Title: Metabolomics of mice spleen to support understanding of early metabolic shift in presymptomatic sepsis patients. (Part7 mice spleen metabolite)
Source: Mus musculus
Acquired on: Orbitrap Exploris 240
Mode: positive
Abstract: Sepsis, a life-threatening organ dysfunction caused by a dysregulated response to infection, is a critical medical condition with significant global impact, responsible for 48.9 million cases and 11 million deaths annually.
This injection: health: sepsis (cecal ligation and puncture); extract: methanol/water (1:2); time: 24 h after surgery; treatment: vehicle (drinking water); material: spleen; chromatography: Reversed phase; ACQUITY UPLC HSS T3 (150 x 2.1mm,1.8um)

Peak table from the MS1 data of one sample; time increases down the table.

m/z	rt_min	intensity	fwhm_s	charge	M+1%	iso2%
388.220	5.42	3.4e5	3	-	-	-
278.117	5.43	2.1e6	3	-	-	-
345.250	5.44	3.1e6	3	1	17	-
282.142	5.44	1.9e6	3	-	-	-
393.250	5.44	9.9e5	3	-	-	-
583.284	5.44	9.2e5	3	-	-	-
235.111	5.44	9.1e5	3	-	-	-
706.623	5.44	7.2e5	3	-	-	-
161.092	5.44	6.1e5	3	-	-	-
706.423	5.44	5.6e5	4	-	-	-
225.087	5.44	5.5e5	3	-	-	-
388.255	5.44	5.4e5	3	-	-	-
343.198	5.44	5.3e5	3	-	-	-
292.145	5.44	4.9e5	3	-	-	-
144.065	5.44	4.9e5	3	-	-	-
243.134	5.44	4.8e5	3	-	-	-
452.178	5.44	4.3e5	3	-	-	-
706.824	5.44	3.8e5	3	-	-	-
337.080	5.44	3.7e5	3	-	-	-
732.027	5.44	3.4e5	3	-	-	-
249.123	5.44	3.3e5	3	-	-	-
546.987	5.45	2.6e6	3	3	80	-
241.118	5.45	1.8e6	3	-	-	-
391.201	5.45	1.2e6	3	-	-	-
495.286	5.45	1.1e6	3	2	59	-
298.115	5.45	1.1e6	3	-	-	-
88.112	5.45	1.0e6	3	-	-	-
349.659	5.45	8.4e5	3	2	42	-
259.129	5.45	6.4e5	3	-	-	-
347.192	5.45	5.5e5	3	-	-	-
819.978	5.45	5.5e5	3	2	139	-
820.232	5.45	3.1e5	3	2	81	-
274.091	5.45	3.1e5	3	-	-	-
732.227	5.45	3.0e5	3	-	-	-
338.171	5.46	3.0e6	3	1	18	-
360.701	5.46	2.1e6	3	-	-	-
318.202	5.46	9.0e5	5	1	15	-
467.259	5.46	4.1e5	3	1	31	-
253.106	5.46	3.7e5	3	-	-	-
263.139	5.46	3.5e5	3	-	-	-
360.153	5.46	2.9e5	2	-	-	-
288.203	5.47	1.5e6	3	-	-	-
512.651	5.47	9.3e5	3	3	100	-
739.962	5.47	9.2e5	3	2	76	-
359.228	5.47	7.1e5	3	1	21	-
148.060	5.47	6.2e5	3	-	-	-
303.095	5.47	4.8e5	3	-	-	-
638.325	5.47	3.9e5	2	-	-	-
269.111	5.47	3.9e5	3	-	-	-
361.198	5.48	3.3e6	3	1	17	-
340.198	5.48	1.3e6	3	-	-	-
553.814	5.48	8.8e5	4	2	56	-
317.182	5.48	6.9e5	5	-	-	-
369.545	5.48	5.7e5	4	3	59	-
386.186	5.48	3.8e5	3	1	28	-
557.353	5.48	3.8e5	3	-	-	-
265.195	5.48	3.7e5	3	-	-	-
401.287	5.49	1.2e6	3	-	-	-
342.159	5.49	1.0e6	3	-	-	-
591.305	5.49	6.3e5	3	-	-	-
444.318	5.49	5.0e5	3	1	23	-
419.244	5.49	3.6e5	3	-	-	-
683.310	5.49	3.5e5	3	-	-	-
372.170	5.49	3.4e5	3	-	-	-
199.144	5.51	2.7e6	3	1	12	-
389.690	5.51	2.5e6	4	2	42	-
310.174	5.51	2.0e6	3	1	13	-
320.175	5.51	2.0e6	3	-	-	-
310.140	5.51	1.4e6	3	-	-	-
373.706	5.51	1.0e6	3	2	42	-
581.803	5.51	1.0e6	3	-	-	-
581.553	5.51	9.7e5	3	2	58	-
252.159	5.51	6.7e5	5	-	-	-
472.949	5.51	4.9e5	3	3	94	-
306.166	5.51	4.5e5	3	-	-	-
355.198	5.51	4.0e5	5	-	-	-
582.304	5.51	3.3e5	3	-	-	-
274.140	5.51	3.2e5	3	-	-	-
219.134	5.52	3.0e6	3	-	-	-
775.068	5.52	1.6e6	3	3	110	-
196.118	5.52	1.1e6	3	-	-	-
778.373	5.52	9.5e5	3	1	38	-
434.280	5.52	7.6e5	3	2	39	-
354.115	5.52	7.6e5	3	-	-	-
303.166	5.52	7.4e5	3	-	-	-
530.953	5.52	6.4e5	3	3	79	-
325.148	5.52	5.9e5	3	-	-	-
497.794	5.52	4.1e5	3	-	-	-
561.398	5.52	3.4e5	3	-	-	-
709.422	5.52	3.3e5	3	-	-	-
289.856	5.52	3.0e5	3	-	-	-
507.170	5.53	3.2e6	3	1	22	-
416.227	5.53	2.5e6	3	-	-	-
485.188	5.53	2.0e6	3	-	-	-
129.134	5.53	1.9e6	3	-	-	-
157.110	5.53	1.1e6	3	-	-	-
81.033	5.53	1.1e6	3	-	-	-
640.377	5.53	9.7e5	3	2	57	-
117.055	5.53	9.3e5	3	-	-	-
281.053	5.53	8.1e5	3	-	-	-
